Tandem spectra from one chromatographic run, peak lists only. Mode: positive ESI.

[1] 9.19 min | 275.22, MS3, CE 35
strong (>30%): 258.06 202.07
medium (5-30%): 247.13 110.02
weak (<5%): 230.00 229.19

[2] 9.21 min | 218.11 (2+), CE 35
strong (>30%): 209.47
medium (5-30%): 210.16 200.62 194.61
weak (<5%): 298.17 227.14 182.59

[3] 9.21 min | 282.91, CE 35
strong (>30%): 274.24 269.90 260.77
medium (5-30%): 276.82 271.78 267.46 265.32 263.01 262.26 258.46 256.35 247.51 200.08 183.02
weak (<5%): 274.86 273.28 270.84 241.28 201.09

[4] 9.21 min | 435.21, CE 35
strong (>30%): 417.27 400.29 388.35 227.14
medium (5-30%): 418.32 299.76 209.44 179.90
weak (<5%): 426.79 413.34 406.45 403.46 391.04 364.30 298.09 280.09 251.61 210.29

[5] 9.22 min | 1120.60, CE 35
strong (>30%): 930.27 645.59 643.94 451.33
medium (5-30%): 812.92 791.74 778.31

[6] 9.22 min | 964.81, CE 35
strong (>30%): 919.66 902.86 466.29

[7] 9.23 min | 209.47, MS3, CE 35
strong (>30%): 200.56 194.53 192.09 164.04
medium (5-30%): 195.18 191.49 186.65 180.00 109.93
weak (<5%): 201.27 198.23 181.03 173.57

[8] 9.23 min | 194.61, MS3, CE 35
strong (>30%): 185.63 171.58
medium (5-30%): 179.24 172.20 160.72 110.05
weak (<5%): 180.67 158.56 156.02 110.75

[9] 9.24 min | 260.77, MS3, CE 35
strong (>30%): 230.97 183.13
medium (5-30%): 199.98
weak (<5%): 201.01

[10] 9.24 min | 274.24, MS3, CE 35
strong (>30%): 265.24 262.99 258.40 256.45
medium (5-30%): 257.15 210.89 173.13
weak (<5%): 199.74 130.17

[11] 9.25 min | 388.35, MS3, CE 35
strong (>30%): 251.23 233.13 179.10
medium (5-30%): 320.36
weak (<5%): 342.22 209.81

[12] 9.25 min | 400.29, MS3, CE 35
strong (>30%): 263.19
medium (5-30%): 245.07 191.13
weak (<5%): 382.53 354.34 210.31

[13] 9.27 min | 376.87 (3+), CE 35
strong (>30%): 465.55 457.00
medium (5-30%): 508.04 365.44 199.97
weak (<5%): 499.01 359.74 183.02

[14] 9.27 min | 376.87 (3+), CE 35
strong (>30%): 465.55 457.03
medium (5-30%): 508.13 466.43 365.47 199.95
weak (<5%): 498.93 457.84 359.85 183.02

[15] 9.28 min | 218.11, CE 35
strong (>30%): 209.54
medium (5-30%): 194.59
weak (<5%): 200.42 182.63

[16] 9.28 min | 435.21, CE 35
strong (>30%): 417.31 400.21 388.21 227.19
medium (5-30%): 418.37 298.24 280.18 210.02 209.24
weak (<5%): 308.34 296.73 284.30 245.09 191.90 181.22

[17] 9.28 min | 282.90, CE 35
strong (>30%): 274.41 269.77 260.89
medium (5-30%): 273.80 271.96 267.29 265.09 200.06 183.00
weak (<5%): 276.61 271.11 263.05 262.33 247.20 237.10

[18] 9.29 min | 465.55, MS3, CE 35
strong (>30%): 456.93
medium (5-30%): 448.60 447.85 416.95 408.29 399.55
weak (<5%): 439.35 434.38 408.95 370.78 226.20

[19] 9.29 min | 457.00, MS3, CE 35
strong (>30%): 448.03
medium (5-30%): 439.13 425.26 419.71 413.21 408.85 404.92 399.60 390.26 374.75 371.61 370.92 354.36 306.82 297.35 240.17 226.15
weak (<5%): 449.09 434.19 372.47 362.05 164.89

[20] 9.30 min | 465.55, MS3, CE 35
strong (>30%): 456.96
medium (5-30%): 457.89 408.28 399.46
weak (<5%): 448.41 447.73 408.89 371.02 226.08

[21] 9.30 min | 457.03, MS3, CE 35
strong (>30%): 448.07 399.48
medium (5-30%): 442.96 439.11 434.17 413.27 409.17 408.32 396.06 390.44 370.88 306.40
weak (<5%): 434.84 428.36 425.54 424.87 421.49 364.30 354.50 333.38 322.66 226.03

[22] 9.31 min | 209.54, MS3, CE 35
strong (>30%): 200.52 194.66 192.05 186.51 164.01
medium (5-30%): 191.42 182.68 179.93 156.11 110.03
weak (<5%): 201.14 193.04 185.49 181.09 137.82

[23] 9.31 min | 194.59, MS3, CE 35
strong (>30%): 185.55 179.04 171.74
medium (5-30%): 181.09 156.05

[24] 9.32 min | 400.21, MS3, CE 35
strong (>30%): 263.16
medium (5-30%): 382.43 354.32 245.26 191.18
weak (<5%): 338.22 270.21 175.74

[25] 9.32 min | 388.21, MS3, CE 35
strong (>30%): 251.15 233.22 179.03
medium (5-30%): 151.18

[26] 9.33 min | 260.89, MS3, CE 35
strong (>30%): 200.08 184.35 182.83
medium (5-30%): 217.82 200.98 157.20

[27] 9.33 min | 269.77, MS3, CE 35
strong (>30%): 263.26 258.23
medium (5-30%): 125.83
weak (<5%): 182.87

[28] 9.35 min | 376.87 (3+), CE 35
strong (>30%): 465.54
medium (5-30%): 508.10 457.47 456.84 365.48 200.10
weak (<5%): 498.87 466.41 359.59 347.41 183.05

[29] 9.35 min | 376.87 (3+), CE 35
strong (>30%): 465.48 456.99
medium (5-30%): 466.58 365.51 200.12 183.08
weak (<5%): 556.71 508.58 507.89 498.99 457.94 359.68 347.48

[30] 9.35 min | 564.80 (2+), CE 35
strong (>30%): 929.64 556.41 465.52
medium (5-30%): 930.50 913.58 912.61 740.47 704.60 547.57 508.02 498.96 470.71 457.49 456.85
weak (<5%): 931.11 681.73 546.27 533.82 508.69 408.50 200.00 183.03

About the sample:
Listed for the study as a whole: food metagenome, blank sample
MS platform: LTQ-FT (Thermo Fisher Scientific)
This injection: food: Pork hum; organism: food metagenome
Data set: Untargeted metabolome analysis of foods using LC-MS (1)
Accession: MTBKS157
